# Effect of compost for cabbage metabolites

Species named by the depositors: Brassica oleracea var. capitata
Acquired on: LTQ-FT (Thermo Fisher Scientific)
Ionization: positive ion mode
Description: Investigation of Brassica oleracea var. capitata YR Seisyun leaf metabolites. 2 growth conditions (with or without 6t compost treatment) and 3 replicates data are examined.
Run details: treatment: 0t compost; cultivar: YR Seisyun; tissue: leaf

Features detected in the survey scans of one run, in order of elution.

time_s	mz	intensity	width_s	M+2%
2444	855.501	1.4e4	57	-
2444	223.524	9.3e3	11	-
2444	811.440	9.2e3	20	-
2444	304.645	7.7e3	19	-
2444	726.391	6.1e3	13	-
2446	253.085	2.4e4	9	-
2446	249.206	2.2e4	61	-
2446	383.367	2.1e4	86	-
2446	117.589	1.5e4	26	-
2446	726.377	1.2e4	28	-
2450	405.447	1.1e4	72	-
2452	779.526	1.1e4	79	-
2454	266.232	3.9e4	15	-
2454	309.997	2.2e4	39	-
2454	1125.611	1.1e4	17	-
2456	612.208	1.1e4	21	-
2456	540.622	1.0e4	46	-
2456	707.464	9.0e3	16	-
2458	253.086	2.5e4	33	-
2458	188.019	2.1e4	36	-
2458	189.018	1.7e4	27	-
2458	339.345	1.6e4	41	-
2458	389.111	1.3e4	47	-
2458	540.927	1.1e4	19	-
2458	727.347	8.3e3	12	-
2458	253.088	5.4e3	19	-
2460	541.280	2.3e4	12	-
2460	480.157	1.3e4	75	-
2460	699.458	1.1e4	19	-
2460	304.646	1.1e4	62	-
2460	727.330	9.0e3	42	-
2460	381.042	4.6e3	12	-
2464	308.000	2.7e4	18	-
2464	610.273	2.0e4	49	-
2464	1119.650	1.7e4	77	-
2464	540.603	1.4e4	16	-
2464	117.591	1.1e4	29	-
2464	235.173	1.1e4	90	-
2464	834.907	7.4e3	17	-
2464	611.264	6.9e3	21	-
2464	1120.556	6.5e3	23	-
2466	778.499	2.6e4	126	-
2466	625.275	2.4e4	17	-
2466	778.523	2.2e4	44	-
2470	266.232	3.0e4	13	-
2470	1495.789	2.1e4	51	-
2470	188.016	2.0e4	49	-
2470	1118.648	2.0e4	216	-
2470	850.526	1.5e4	15	-
2470	338.334	1.3e4	25	-
2470	1218.774	9.4e3	25	-
2470	850.495	8.7e3	31	-
2470	266.227	6.2e3	19	-
2471	143.118	8.5e3	21	-
2473	382.029	3.3e4	45	-
2473	308.000	2.6e4	9	-
2473	376.021	1.3e4	19	-
2473	341.250	1.2e4	44	-
2473	610.212	8.3e3	71	-
2473	1119.768	8.0e3	86	-
2473	376.051	6.1e3	34	-
2475	541.281	3.3e4	57	-
2475	266.232	3.3e4	34	-
2475	309.997	2.2e4	21	-
2475	327.271	1.6e4	25	-
2475	540.957	9.0e3	15	-
2477	358.368	2.3e4	11	-
2477	454.300	1.3e4	9	-
2477	778.558	1.2e4	35	-
2477	833.541	8.8e3	33	-
2477	834.407	7.0e3	27	-
2479	742.438	2.0e4	17	-
2479	189.015	1.6e4	96	-
2479	707.399	1.6e4	12	-
2479	540.603	1.5e4	23	-
2479	612.290	1.2e4	60	-
2479	1104.704	1.2e4	29	-
2481	1118.791	1.0e4	13	-
2481	609.236	7.7e3	33	-
2483	833.473	1.9e4	72	-
2483	546.277	1.2e4	13	-
2483	376.287	1.0e4	44	-
2485	1034.589	1.8e4	21	-
2487	495.114	1.6e4	46	-
2489	382.029	2.4e4	12	-
2489	463.130	2.0e4	81	-
2489	1118.764	1.3e4	122	-
2489	541.615	1.3e4	34	-
2489	699.460	1.2e4	46	-
2489	540.928	9.1e3	29	-
2489	810.955	8.9e3	57	-
2490	559.363	8.5e3	36	-
2490	378.018	8.4e3	65	-
2492	188.019	2.3e4	67	-
2492	339.345	2.1e4	29	-
2492	850.498	9.1e3	15	-
2492	778.573	7.5e3	29	-
2494	253.086	2.2e4	21	-
2494	726.344	8.0e3	8	-
2496	309.997	2.3e4	17	-
2496	327.271	1.6e4	25	-
2496	376.021	1.2e4	23	-
2498	117.589	1.2e4	19	-
2498	537.149	1.1e4	29	-
2498	189.013	5.5e3	36	-
2500	694.452	1.2e4	23	-
2500	304.645	9.8e3	34	-
2502	449.266	1.4e4	21	-
2502	779.526	1.2e4	40	-
2504	780.544	2.4e4	42	-
2504	469.340	7.5e3	23	-
2506	308.000	2.4e4	42	-
2506	253.086	2.3e4	17	-
2506	188.020	2.1e4	6	-
2506	612.289	1.1e4	21	-
2506	780.558	1.0e4	78	-
2506	540.622	7.7e3	12	-
2508	118.092	5.1e3	21	-
2510	540.604	1.5e4	36	-
2510	327.271	1.2e4	7	-
2510	389.112	1.0e4	36	-
2510	561.818	1.0e4	23	-
2510	1120.653	7.9e3	13	-
2510	811.876	7.2e3	19	-
2511	315.093	1.6e4	51	-
2511	496.323	1.3e4	9	-
2511	117.589	1.1e4	23	-
2511	376.021	7.9e3	15	-
2513	539.630	1.3e4	25	-
2515	327.271	1.7e4	23	-
2515	1495.790	1.6e4	42	-
2515	1125.609	7.5e3	27	-
2515	608.805	7.0e3	19	-
2517	850.498	1.0e4	23	-
2519	380.028	2.7e4	11	-
2519	739.453	9.6e3	23	-
2519	304.646	9.5e3	29	-
2519	834.409	7.3e3	13	-
2519	1140.575	6.5e3	8	-
2519	381.040	4.9e3	10	-
2523	224.186	9.3e3	29	-
2523	611.263	7.7e3	29	-
2523	1118.791	5.9e3	15	-
2525	308.000	2.5e4	13	-
2525	304.646	8.7e3	16	-
2527	583.414	4.0e4	25	-
2527	693.449	2.3e4	332	-
2527	339.345	1.5e4	17	-
2527	378.019	1.2e4	23	-
2527	266.228	6.3e3	12	-
2529	223.527	1.1e4	17	-
2529	1219.780	8.7e3	12	-
2531	188.020	2.2e4	8	-
2531	541.615	1.4e4	25	-
2531	610.306	9.9e3	127	-
2533	345.282	1.2e4	67	-
2533	562.343	8.1e3	39	-
2535	391.284	1.4e4	10	-
2535	696.468	1.3e4	39	-
2535	1004.616	1.1e4	14	-
2535	655.395	1.1e4	14	-
2535	269.815	1.1e4	16	-
2535	376.021	9.1e3	25	-
2537	249.206	1.6e4	25	-
2537	188.021	1.0e4	10	-
2537	223.523	8.7e3	47	-
2539	266.232	3.1e4	12	-
2539	480.308	2.9e4	18	-
2539	383.367	2.1e4	99	-
2539	522.355	2.1e4	10	-
2539	1124.722	1.8e4	35	-
2539	818.914	1.6e4	58	-
2540	1121.732	1.8e4	33	-
2540	545.943	1.4e4	27	-
2540	304.645	7.9e3	33	-
2542	235.036	2.9e4	10	-
2542	308.000	2.4e4	33	-
2542	379.045	1.5e4	27	-
2542	189.018	1.4e4	86	-
2542	117.589	1.4e4	43	-
2542	1102.617	1.2e4	84	-
2542	540.927	1.1e4	45	-
2542	189.020	1.0e4	79	-
2544	541.281	3.8e4	33	-
2546	381.027	8.0e3	50	-
2548	555.174	1.3e4	18	-
2548	612.289	7.3e3	27	-
2550	266.232	2.6e4	10	-
2550	852.550	9.7e3	32	-
2552	726.345	1.6e4	37	-
2552	327.271	1.5e4	29	-
2552	726.390	1.1e4	59	-
2552	810.454	1.0e4	80	-
2554	833.540	6.9e3	53	-
2558	1020.610	1.7e4	20	-
2560	833.500	2.3e4	115	-
2560	339.345	1.5e4	22	-
2562	381.035	4.0e4	53	-
2562	266.232	3.2e4	24	-
2562	850.496	9.6e3	33	-
2562	304.646	9.4e3	45	-
2562	1140.595	6.7e3	18	-
2564	811.402	2.5e4	14	-
2564	309.997	1.6e4	24	-
2564	376.021	1.3e4	71	-
2564	378.048	8.0e3	22	-
2566	834.504	1.4e4	65	-
2566	812.421	1.0e4	10	-
2568	1495.774	1.9e4	24	-
2568	537.149	1.2e4	51	-
2568	540.604	1.2e4	18	-
2568	235.173	1.1e4	34	-
2570	382.029	3.3e4	16	-
2570	1003.585	1.3e4	16	-
2570	1134.747	8.9e3	26	-
2572	541.281	3.1e4	32	-
2572	253.086	2.1e4	18	-
2572	327.271	1.5e4	18	-
2572	1120.653	1.1e4	16	-
2574	378.018	1.2e4	34	-
2576	269.814	1.2e4	20	-
2576	117.589	1.2e4	32	-
2578	522.355	3.0e4	24	-
2578	338.341	3.0e4	18	-
2578	1102.621	1.1e4	49	-
2578	562.319	8.6e3	12	-
2578	811.441	7.3e3	22	-
2578	811.874	6.2e3	16	-
2580	309.997	1.9e4	16	-
2580	1125.608	7.7e3	36	-
2582	495.114	1.7e4	136	-
2582	327.271	1.6e4	14	-
2582	117.589	1.4e4	10	-
2582	379.045	1.0e4	32	-
2582	391.284	9.6e3	39	-
2582	1118.792	7.3e3	18	-
2584	308.000	2.5e4	32	-
2584	844.506	1.4e4	12	-
2584	850.526	8.0e3	30	-
2586	188.019	2.3e4	49	-
2586	848.502	1.7e4	16	-
2586	739.454	1.4e4	14	-
2586	810.343	7.1e3	28	-
2588	266.232	3.0e4	22	-
2588	573.487	1.7e4	162	-
2588	539.629	1.4e4	12	-
2588	523.359	9.4e3	10	-
2588	779.503	7.6e3	14	-
2588	235.165	7.1e3	18	-
2590	550.850	6.0e3	8	-
2592	308.000	2.6e4	20	-
2592	188.019	2.3e4	30	-
2592	1124.722	1.5e4	22	-
2592	696.468	7.9e3	20	-
2592	405.208	6.7e3	12	-
2594	235.186	1.0e4	55	-
2594	850.496	9.4e3	24	-
2594	561.826	7.7e3	8	-
2596	812.421	9.5e3	16	-
2596	811.875	6.2e3	8	-
2598	463.130	2.3e4	90	-
2598	338.341	1.8e4	10	-
2598	345.282	1.4e4	77	-
2598	235.165	6.4e3	18	-
2599	541.281	3.5e4	32	-
2599	811.906	1.3e4	26	-
2599	562.344	9.3e3	45	-
2599	552.354	8.8e3	16	-
2601	188.017	2.2e4	35	-
2601	117.590	1.4e4	85	-
2601	754.538	1.3e4	33	-
2601	117.590	1.3e4	55	-
2601	539.625	1.2e4	10	-
2601	828.511	9.2e3	28	-
2603	378.047	1.4e4	34	-
2603	647.391	1.1e4	14	-
2605	382.029	3.1e4	43	-
2605	327.271	2.3e4	26	-
2605	610.273	1.2e4	10	-
2605	651.410	1.2e4	8	-
2605	224.185	9.8e3	30	-
2605	223.527	9.4e3	20	-
2605	609.313	8.9e3	16	-
2605	237.187	7.2e3	26	-
2607	1495.775	1.6e4	54	-
2607	253.086	1.5e4	30	-
2607	559.341	1.1e4	22	-
2609	782.570	1.5e4	123	-
2609	304.645	1.1e4	38	-
2611	188.018	2.2e4	44	-
2611	338.341	1.9e4	30	-
2611	830.527	1.8e4	30	-
2611	223.523	1.1e4	30	-
2611	611.276	8.3e3	10	-
2613	189.015	1.5e4	38	-
2613	1102.619	1.1e4	10	-
2613	381.027	8.6e3	30	-
2613	693.415	8.1e3	14	-
2613	561.827	6.8e3	16	-
2615	844.505	1.9e4	8	-
2615	249.206	1.7e4	52	-
2615	949.552	1.3e4	14	-
2615	850.526	7.9e3	24	-
2615	1102.767	6.9e3	24	-
2617	1002.600	1.8e4	10	-
2617	561.818	8.8e3	73	-
2619	309.997	2.2e4	44	-
2619	707.464	1.4e4	112	-
2621	266.232	3.2e4	32	-
2621	695.464	2.4e4	181	-
2621	188.019	2.3e4	34	-
2621	376.022	1.4e4	44	-
2621	726.377	1.4e4	16	-
2621	810.955	9.4e3	71	-
2621	1123.535	8.7e3	36	-
2623	382.029	2.5e4	8	-
2623	480.157	2.3e4	95	-
2623	1101.767	1.1e4	61	-
2623	389.111	9.4e3	12	-
2625	1139.618	7.1e3	14	-
2627	463.130	2.5e4	38	-
2627	189.018	1.6e4	42	-
2627	623.379	1.2e4	20	-
2627	266.227	5.9e3	10	-
2629	308.000	2.7e4	26	-
2629	551.853	2.2e4	34	-
2629	621.271	1.3e4	22	-
2629	359.753	1.1e4	22	-
2631	345.282	1.6e4	22	-
2631	117.589	1.5e4	34	-
2631	405.447	8.9e3	10	-
2633	1124.722	1.7e4	67	-
2633	236.186	1.4e4	18	-
2633	1125.618	8.0e3	20	-
2635	189.015	1.3e4	26	-
2635	683.465	1.2e4	20	-
2635	546.279	7.3e3	14	-
2637	382.029	2.8e4	22	-
2637	235.165	8.7e3	38	-
2637	725.474	8.2e3	16	-
2637	540.957	7.2e3	30	-
2639	308.000	2.9e4	16	-
2639	235.173	1.2e4	132	-
2639	717.471	1.2e4	34	-
2639	933.635	1.1e4	18	-
2639	574.491	1.0e4	22	-
2641	1102.635	7.6e3	18	-
2641	304.646	7.4e3	36	-
2641	405.201	5.3e3	16	-
2643	702.213	1.0e4	36	-
2643	672.423	9.7e3	14	-
2643	405.459	6.0e3	16	-
2643	266.227	5.2e3	10	-
2645	727.380	6.4e3	24	-
2649	932.631	1.5e4	105	-
2649	714.441	9.0e3	10	-
2649	810.340	7.5e3	24	-
2651	495.113	1.5e4	12	-
2651	253.086	1.4e4	28	-
2651	237.187	7.2e3	12	-
2651	363.170	6.0e3	14	-
2653	309.997	2.0e4	34	-
2653	189.015	1.3e4	38	-
2653	1119.642	1.1e4	32	-
2653	1102.620	9.3e3	16	-
2653	223.529	8.7e3	24	-
2655	188.018	2.3e4	67	-
2655	811.902	1.3e4	28	-
2655	629.193	1.1e4	34	-
2655	732.480	9.6e3	22	-
2655	562.328	6.0e3	14	-
2657	345.281	1.4e4	28	-
2657	269.814	1.2e4	22	-
2657	269.809	1.1e4	16	-
2657	855.502	9.6e3	14	-
2659	223.529	9.1e3	22	-
2661	249.206	1.5e4	49	-
2661	754.539	1.2e4	36	-
2661	1140.580	1.1e4	24	-
2661	810.954	7.2e3	18	-
2661	266.227	5.5e3	22	-
2663	383.367	2.4e4	20	-
2663	672.423	1.6e4	10	-
2665	327.271	2.6e4	71	-
2665	188.021	1.3e4	20	-
2665	304.646	1.0e4	12	-
2667	117.590	1.3e4	56	-
2667	1125.620	1.1e4	22	-
2667	719.550	9.4e3	14	-
2667	464.130	9.2e3	61	-
2667	565.350	7.4e3	16	-
2669	541.281	3.3e4	81	-
2669	1000.586	1.8e4	10	-
2669	189.020	7.8e3	8	-
2669	338.341	6.9e3	8	-
2671	266.232	3.2e4	16	-
2671	1495.775	1.4e4	47	-
2671	125.347	6.1e3	24	-
2673	707.464	1.5e4	18	-
2673	379.047	7.0e3	14	-
